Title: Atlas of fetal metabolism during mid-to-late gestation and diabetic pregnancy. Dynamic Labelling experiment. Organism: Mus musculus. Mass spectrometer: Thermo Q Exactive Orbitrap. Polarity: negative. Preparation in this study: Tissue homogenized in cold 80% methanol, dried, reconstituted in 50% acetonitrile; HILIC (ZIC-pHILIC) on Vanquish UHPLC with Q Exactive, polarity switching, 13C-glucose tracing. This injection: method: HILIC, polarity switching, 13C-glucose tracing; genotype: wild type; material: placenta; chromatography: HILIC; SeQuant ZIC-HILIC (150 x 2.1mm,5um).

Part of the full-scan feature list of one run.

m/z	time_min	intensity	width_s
563.2430	4.32	3.4e4	13
205.0640	4.32	3.2e4	32
248.0566	4.32	3.2e4	13
224.0895	4.32	2.8e4	23
286.0900	4.32	2.7e4	22
174.0395	4.32	2.5e4	70
415.1821	4.32	2.4e4	22
276.0174	4.32	2.0e4	16
242.1025	4.32	1.8e4	187
262.1439	4.32	1.8e4	51
141.0158	4.32	1.5e4	20
103.0022	4.32	1.3e4	26
101.0230	4.37	1.7e5	32
161.0440	4.37	9.2e4	35
142.9947	4.37	4.7e4	19
360.0703	4.37	4.1e4	49
166.0603	4.37	3.1e4	103
297.0449	4.37	3.0e4	26
106.9794	4.37	2.9e4	22
183.0261	4.37	2.9e4	19
153.0003	4.37	2.1e4	19
348.0900	4.37	1.7e4	19
328.1544	4.37	1.7e4	213
182.9873	4.37	1.4e4	16
252.1091	4.37	1.4e4	16
124.0502	4.37	1.3e4	16
150.0158	4.43	5.1e4	19
178.0531	4.43	5.0e4	38
584.3015	4.43	3.0e4	25
307.1654	4.43	2.0e4	71
281.1133	4.43	1.7e4	19
125.0230	4.43	1.4e4	26
130.0803	4.48	5.5e4	26
253.1185	4.48	3.3e4	29
99.0186	4.48	1.3e4	25
207.0763	4.54	2.1e5	22
146.0596	4.54	2.0e5	22
144.0440	4.54	1.9e5	22
253.0377	4.54	9.6e4	19
173.0918	4.54	9.1e4	32
130.0817	4.54	8.3e4	16
187.0836	4.54	7.3e4	47
140.0814	4.54	7.2e4	38
174.0758	4.54	5.1e4	64
149.0442	4.54	4.8e4	19
131.0830	4.54	4.4e4	29
351.1093	4.54	3.7e4	19
177.0326	4.54	3.4e4	28
136.0058	4.54	2.0e4	32
149.9852	4.54	1.8e4	61
126.0546	4.54	1.7e4	109
235.1330	4.54	1.5e4	22
141.0543	4.54	1.5e4	61
89.0413	4.54	1.4e4	28
337.0856	4.54	1.4e4	44
196.0715	4.59	1.5e5	35
308.1243	4.59	5.8e4	38
158.0808	4.59	5.8e4	48
156.0652	4.59	4.7e4	77
354.1394	4.59	4.6e4	16
188.0915	4.59	4.3e4	67
215.0914	4.59	3.4e4	61
220.1179	4.59	2.8e4	38
169.0857	4.59	2.4e4	94
267.0347	4.59	2.2e4	19
143.0448	4.59	2.1e4	35
304.1029	4.59	2.0e4	15
231.0977	4.59	1.9e4	25
218.0661	4.59	1.3e4	25
322.1132	4.64	1.4e5	48
334.0770	4.64	8.3e4	12
215.1025	4.64	8.1e4	41
116.0656	4.64	7.6e4	16
294.1782	4.64	5.8e4	64
116.0737	4.64	5.5e4	32
129.0310	4.64	4.9e4	19
615.3436	4.64	4.4e4	22
277.1396	4.64	4.1e4	12
176.0552	4.64	4.1e4	29
302.0510	4.64	2.8e4	22
176.0915	4.64	2.4e4	19
647.3893	4.64	2.3e4	28
195.0068	4.64	2.0e4	12
170.0445	4.64	1.9e4	25
343.1134	4.64	1.7e4	31
200.1724	4.64	1.3e4	19
181.0857	4.64	1.2e4	32
384.1513	4.69	1.7e5	28
268.0698	4.69	1.6e5	28
160.0964	4.69	1.3e5	35
264.1080	4.69	1.1e5	35
116.0658	4.69	8.1e4	19
470.1873	4.69	7.3e4	19
253.0490	4.69	7.1e4	28
289.0547	4.69	6.4e4	38
307.1040	4.69	6.3e4	19
117.0672	4.69	4.8e4	15
849.5010	4.69	4.2e4	22
182.0480	4.69	3.5e4	19
732.4226	4.69	3.4e4	22
535.1521	4.69	3.4e4	19
587.2660	4.69	3.2e4	16
184.1076	4.69	3.0e4	51
196.0273	4.69	2.6e4	22
211.1076	4.69	2.5e4	51
240.1424	4.69	2.5e4	87
115.0863	4.69	2.4e4	12
186.0763	4.69	2.1e4	61
78.9655	4.69	2.0e4	121
121.0393	4.69	1.9e4	28
225.0757	4.69	1.6e4	35
407.1363	4.69	1.6e4	19
197.0920	4.69	1.4e4	28
133.9903	4.69	1.1e4	16
126.9036	4.74	1.2e5	16
139.0498	4.74	1.1e5	28
267.0876	4.74	9.8e4	25
158.1172	4.74	9.4e4	38
116.0745	4.74	9.0e4	32
267.0607	4.74	7.6e4	28
281.0880	4.74	6.2e4	22
201.0868	4.74	6.1e4	41
82.0284	4.74	6.0e4	28
295.1498	4.74	5.6e4	28
966.5795	4.74	3.6e4	25
381.1868	4.74	3.4e4	25
116.0757	4.74	3.4e4	32
498.2652	4.74	3.3e4	22
198.9988	4.74	3.1e4	287
155.0811	4.74	2.6e4	68
125.8989	4.74	2.6e4	109
162.0758	4.74	2.4e4	28
852.4658	4.74	2.1e4	19
200.1028	4.74	2.0e4	28
411.1256	4.74	2.0e4	48
618.3084	4.74	1.8e4	19
122.0314	4.74	1.6e4	74
116.0774	4.74	1.6e4	25
735.3878	4.74	1.6e4	16
181.0607	4.74	1.5e4	57
191.0004	4.74	1.5e4	16
88.0390	4.80	2.0e5	35
144.0288	4.80	1.8e5	25
126.0182	4.80	1.7e5	25
118.0495	4.80	1.0e5	35
267.0578	4.80	9.7e4	28
185.0919	4.80	9.0e4	48
84.0440	4.80	7.9e4	25
86.0233	4.80	6.3e4	35
201.1120	4.80	6.2e4	32
148.0360	4.80	3.7e4	16
235.0076	4.80	3.4e4	19
501.2297	4.80	3.3e4	28
137.0230	4.80	3.2e4	22
283.0676	4.80	2.9e4	25
212.0585	4.80	2.6e4	28
192.1017	4.80	2.5e4	32
168.0401	4.80	2.3e4	19
146.0493	4.80	2.1e4	19
283.1324	4.80	1.9e4	32
149.0398	4.80	1.6e4	16
170.0941	4.80	1.4e4	16
241.1071	4.80	1.3e4	28
110.0710	4.80	1.2e4	38
182.0116	4.85	2.1e5	19
253.0184	4.85	2.0e5	25
100.0390	4.85	1.7e5	22
140.0703	4.85	1.6e5	122
880.5435	4.85	1.4e5	28
763.4647	4.85	1.1e5	28
298.0956	4.85	8.9e4	13
529.3069	4.85	7.8e4	28
310.0955	4.85	7.0e4	44
646.3862	4.85	6.9e4	28
134.0808	4.85	6.9e4	28
157.0968	4.85	5.4e4	35
265.1221	4.85	5.3e4	19
252.0222	4.85	5.2e4	25
325.1129	4.85	4.7e4	32
230.1024	4.85	4.6e4	55
117.0674	4.85	4.1e4	13
266.0889	4.85	3.3e4	32
199.0712	4.85	3.2e4	38
244.1181	4.85	2.8e4	57
190.0532	4.85	2.6e4	13
447.2083	4.85	2.6e4	45
265.0931	4.85	2.5e4	31
441.2413	4.85	2.3e4	19
327.1222	4.85	2.0e4	13
130.0398	4.85	1.9e4	80
730.3686	4.85	1.8e4	35
281.1498	4.85	1.7e4	222
119.0335	4.91	2.1e5	51
98.0233	4.91	2.1e5	29
322.0591	4.91	1.4e5	19
127.0499	4.91	1.2e5	19
176.0010	4.91	1.1e5	19
104.0339	4.91	1.1e5	25
304.0837	4.91	7.5e4	22
307.0834	4.91	6.5e4	19
79.9555	4.91	6.2e4	83
997.6225	4.91	5.2e4	28
203.0908	4.91	4.8e4	22
70.0284	4.91	4.2e4	25
142.9909	4.91	3.7e4	13
168.0804	4.91	2.3e4	219
303.0871	4.91	1.9e4	16
134.8635	4.91	1.8e4	74
241.0708	4.91	1.7e4	51
169.0605	4.91	1.6e4	31
195.0433	4.96	1.7e5	22
406.1330	4.96	9.4e4	35
174.0157	4.96	4.9e4	19
250.0559	4.96	4.6e4	25
134.0267	4.96	2.6e4	12
152.0464	4.96	2.4e4	45
310.1287	4.96	2.2e4	54
116.0778	4.96	2.2e4	52
434.2103	4.96	2.2e4	25
185.1170	4.96	1.7e4	117
116.0492	5.01	2.1e5	19
219.0975	5.01	9.7e4	23
366.1029	5.01	8.4e4	29
337.0432	5.01	7.9e4	32
141.0655	5.01	7.3e4	23
154.0496	5.01	6.9e4	29
142.0648	5.01	6.2e4	19
185.0208	5.01	5.6e4	26
278.1236	5.01	5.5e4	35
478.1596	5.01	4.8e4	38
159.0913	5.01	4.2e4	19
204.0789	5.01	3.8e4	16
106.9794	5.01	3.8e4	13
182.0558	5.01	3.5e4	19
390.1329	5.01	3.2e4	26
210.0430	5.01	2.5e4	25
125.9894	5.01	2.3e4	13
418.1822	5.01	2.1e4	71
268.1293	5.01	1.2e4	31
271.2272	5.01	1.1e4	31
414.1691	5.06	1.5e5	13
127.0750	5.06	1.2e5	49
203.0663	5.06	1.1e5	29
137.0342	5.06	9.8e4	23
155.0448	5.06	7.9e4	26
180.0323	5.06	7.3e4	33
192.0324	5.06	5.0e4	46
241.0376	5.06	4.2e4	13
103.0135	5.06	4.1e4	17
261.0405	5.06	3.9e4	13
110.0597	5.06	3.5e4	29
297.0447	5.06	2.9e4	17
134.9717	5.06	2.7e4	65
365.1342	5.06	2.4e4	23
256.0930	5.06	2.4e4	35
404.1661	5.06	2.4e4	58
158.0445	5.06	2.3e4	23
255.1091	5.06	2.2e4	43
242.0425	5.06	2.0e4	33
308.0768	5.06	1.5e4	13
228.0981	5.06	1.4e4	22
330.9980	5.06	1.4e4	103
125.0594	5.06	1.4e4	79
136.0390	5.12	1.8e5	29
265.0563	5.12	4.9e4	13
392.1249	5.12	4.1e4	13
199.0366	5.12	4.0e4	26
197.9567	5.12	3.8e4	59
158.0598	5.12	3.3e4	29
457.1551	5.12	2.9e4	32
124.0502	5.12	2.4e4	20
349.0577	5.12	1.4e4	13
381.0833	5.12	1.1e4	33
198.9531	5.18	1.4e5	59
173.9562	5.18	4.1e4	55
174.9534	5.18	2.6e4	55
345.0112	5.18	2.0e4	20
176.0315	5.18	1.9e4	13
199.9528	5.18	1.8e4	46
92.0492	5.18	1.7e4	23
267.0340	5.18	1.5e4	17
293.9964	5.23	1.5e5	27
371.9732	5.23	1.4e5	23
391.0313	5.23	1.2e5	13
251.0028	5.23	6.7e4	27
363.0729	5.23	6.2e4	20
383.0455	5.23	5.1e4	13
173.0249	5.23	4.6e4	17
264.0595	5.23	3.2e4	20
402.1059	5.23	2.9e4	13
217.0151	5.23	2.9e4	23
155.0143	5.23	2.8e4	23
250.0063	5.23	2.0e4	13
188.9849	5.23	2.0e4	13
359.1237	5.23	2.0e4	26
125.8987	5.23	1.8e4	13
122.0233	5.23	1.2e4	36
157.0241	5.28	1.0e5	23
113.0343	5.28	9.1e4	23
213.0000	5.28	7.9e4	23
145.0492	5.28	5.8e4	23
390.9802	5.28	4.4e4	42
450.9467	5.28	3.5e4	20
166.0604	5.28	3.3e4	79
138.9861	5.28	2.6e4	77
252.9929	5.28	2.5e4	23
232.9921	5.28	2.5e4	27
281.1110	5.28	1.7e4	33
233.9232	5.28	1.6e4	39
94.0285	5.28	1.0e4	13
152.0218	5.34	1.4e5	19
108.0189	5.34	1.4e5	19
325.0406	5.34	9.5e4	16
292.1660	5.34	6.1e4	33
340.0686	5.34	4.5e4	19
362.1127	5.34	3.7e4	20
224.0118	5.34	3.5e4	30
417.0762	5.34	2.5e4	13
362.0507	5.34	2.4e4	20
150.0169	5.34	2.2e4	16
432.9349	5.34	1.9e4	16
440.8710	5.34	1.8e4	36
183.0399	5.34	1.8e4	23
302.9270	5.34	1.3e4	39
264.1599	5.34	1.2e4	33
163.1116	5.34	9.5e3	23
171.0649	5.40	2.0e5	46
293.1136	5.40	7.3e4	42
208.9846	5.40	6.6e4	26
265.0435	5.40	5.7e4	26
151.0297	5.40	4.3e4	19
455.0832	5.40	3.6e4	71
437.0729	5.40	2.4e4	36
248.0531	5.40	2.3e4	33
221.0806	5.40	2.1e4	71
151.0329	5.40	2.0e4	19
124.9701	5.40	1.9e4	62
154.9584	5.40	1.7e4	49
311.1678	5.40	1.4e4	79
110.0710	5.40	1.2e4	16
281.9019	5.40	1.0e4	33
173.0554	5.45	9.7e4	55
256.0586	5.45	7.7e4	40
189.0756	5.45	7.0e4	118
133.0144	5.45	6.8e4	20
220.0816	5.45	6.5e4	33
246.0563	5.45	6.3e4	33
225.0983	5.45	5.3e4	39
257.9239	5.45	4.5e4	52
226.0116	5.45	4.4e4	23
81.0444	5.45	3.4e4	23
259.9199	5.45	3.2e4	49
233.0768	5.45	3.1e4	23
443.1229	5.45	3.1e4	26
181.0355	5.45	3.0e4	20
116.0739	5.45	2.3e4	17
210.9813	5.45	2.2e4	23
217.1070	5.45	2.0e4	46
171.0399	5.45	2.0e4	48
335.9011	5.45	2.0e4	43
125.8987	5.45	2.0e4	36
361.1287	5.45	1.9e4	13
364.0828	5.45	1.8e4	17
275.9345	5.45	1.7e4	46
212.0157	5.45	1.4e4	17
324.0561	5.45	1.4e4	16
316.8786	5.45	1.4e4	23
491.9891	5.45	1.3e4	33
219.9389	5.45	1.3e4	39
312.9074	5.45	1.1e4	20
389.9838	5.45	1.1e4	26
258.9202	5.50	1.6e5	52
140.9849	5.50	1.6e5	74
172.0228	5.50	7.2e4	26
336.8974	5.50	6.9e4	49
214.0823	5.50	6.4e4	26
194.9047	5.50	5.8e4	32
208.9335	5.50	5.4e4	23
298.9127	5.50	5.1e4	49
358.8792	5.50	3.1e4	43
258.0555	5.50	3.0e4	36
174.9765	5.50	3.0e4	17
249.0066	5.50	2.9e4	13
225.0541	5.50	2.8e4	42
136.9900	5.50	2.5e4	46
167.0525	5.50	2.4e4	155
228.9309	5.50	2.2e4	39
210.9306	5.50	2.0e4	17
350.0839	5.50	2.0e4	46
279.9059	5.50	1.8e4	39
117.0674	5.50	1.8e4	13
380.8613	5.50	1.7e4	17
94.9823	5.50	1.6e4	32
297.9163	5.50	1.6e4	33
396.8639	5.50	1.5e4	36
239.0588	5.50	1.5e4	102
345.0216	5.50	1.4e4	13
139.0322	5.50	1.3e4	17
206.0457	5.56	1.0e5	49
128.0703	5.56	8.6e4	26
